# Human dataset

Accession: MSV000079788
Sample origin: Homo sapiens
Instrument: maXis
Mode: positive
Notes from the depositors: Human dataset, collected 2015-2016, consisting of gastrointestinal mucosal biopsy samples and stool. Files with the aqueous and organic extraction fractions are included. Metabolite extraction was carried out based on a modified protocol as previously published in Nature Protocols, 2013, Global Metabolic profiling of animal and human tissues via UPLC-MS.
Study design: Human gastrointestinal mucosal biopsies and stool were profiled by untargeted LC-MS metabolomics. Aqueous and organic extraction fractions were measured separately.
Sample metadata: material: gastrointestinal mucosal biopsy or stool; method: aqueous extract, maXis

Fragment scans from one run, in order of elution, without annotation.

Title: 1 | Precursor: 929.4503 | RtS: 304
201.1222 <57.5>
229.1173 <75.3>
256.1424 <19.8>
284.1385 <20.1>
358.1599 <100.0>
471.2413 <27.9>
605.2758 <31.2>
693.8309 <30.6>
694.3295 <33.4>
929.4458 <28.9>

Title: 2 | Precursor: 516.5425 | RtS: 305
129.1012 <100.0>
130.0853 <33.5>
136.0753 <71.7>
157.1323 <36.2>
173.1275 <82.4>
187.1060 <44.6>
193.0971 <34.8>
201.1235 <61.9>
258.1436 <61.7>
279.0954 <41.2>

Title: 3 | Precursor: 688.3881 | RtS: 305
102.0550 <49.3>
129.1014 <100.0>
173.1275 <51.0>
201.1223 <92.3>
256.1644 <48.3>
258.1440 <53.4>
331.1585 <64.0>
336.1187 <51.5>
343.1973 <49.5>
540.0000 <59.1>

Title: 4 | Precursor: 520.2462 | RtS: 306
110.0711 <64.5>
120.0812 <37.7>
136.0751 <39.6>
147.1128 <25.6>
166.0609 <21.0>
173.1311 <30.8>
192.0971 <38.3>
235.1197 <35.2>
237.1230 <100.0>
400.1610 <29.1>

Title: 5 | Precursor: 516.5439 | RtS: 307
129.1010 <100.0>
136.0754 <60.3>
145.0629 <28.6>
173.1277 <46.5>
185.1270 <44.6>
187.1091 <33.4>
193.0982 <44.2>
201.1219 <38.0>
221.0902 <31.5>
258.1470 <29.4>

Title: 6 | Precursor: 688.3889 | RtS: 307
129.1025 <100.0>
143.0814 <34.0>
185.0947 <26.2>
185.1267 <31.6>
201.1245 <23.7>
213.0854 <29.8>
244.1281 <34.6>
276.1525 <26.8>
540.0009 <24.2>
602.0217 <40.3>

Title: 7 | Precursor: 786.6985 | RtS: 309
110.0716 <68.0>
120.0794 <61.9>
129.1025 <100.0>
169.1313 <33.4>
186.1219 <32.3>
187.0698 <45.5>
187.1081 <57.2>
233.1270 <49.4>
261.1262 <53.0>
300.1561 <61.3>

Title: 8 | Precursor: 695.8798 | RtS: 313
129.1016 <100.0>
143.1163 <35.9>
187.1057 <33.2>
240.0966 <77.3>
258.1071 <83.8>
260.0859 <34.6>
357.1762 <66.3>
358.1779 <35.4>
393.2518 <40.2>
428.2121 <42.8>

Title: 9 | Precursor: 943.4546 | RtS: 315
120.0804 <92.8>
129.1000 <88.7>
200.1418 <37.5>
217.1339 <39.9>
227.1004 <45.5>
279.1142 <54.8>
282.1413 <38.8>
300.1554 <53.2>
318.1645 <100.0>
495.2086 <37.2>

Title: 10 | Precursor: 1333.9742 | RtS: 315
120.0792 <54.2>
166.0858 <100.0>
233.0582 <43.2>
277.1173 <72.8>
324.1557 <55.0>
325.1570 <39.4>
453.1978 <59.9>
582.2368 <50.0>
814.2904 <31.5>
979.3634 <54.0>

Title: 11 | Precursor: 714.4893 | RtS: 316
104.0545 <25.4>
110.0730 <22.3>
120.0836 <21.0>
129.1048 <100.0>
136.0780 <49.9>
149.0759 <25.0>
186.1261 <19.0>
187.1476 <42.5>
215.1435 <23.7>
260.1110 <56.9>

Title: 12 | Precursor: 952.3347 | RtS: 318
129.1071 <75.7>
149.0802 <40.4>
187.1507 <61.6>
215.1467 <51.2>
243.0897 <28.2>
243.1425 <31.8>
260.1158 <100.0>
300.1294 <27.0>
373.2040 <44.7>
790.0024 <24.9>
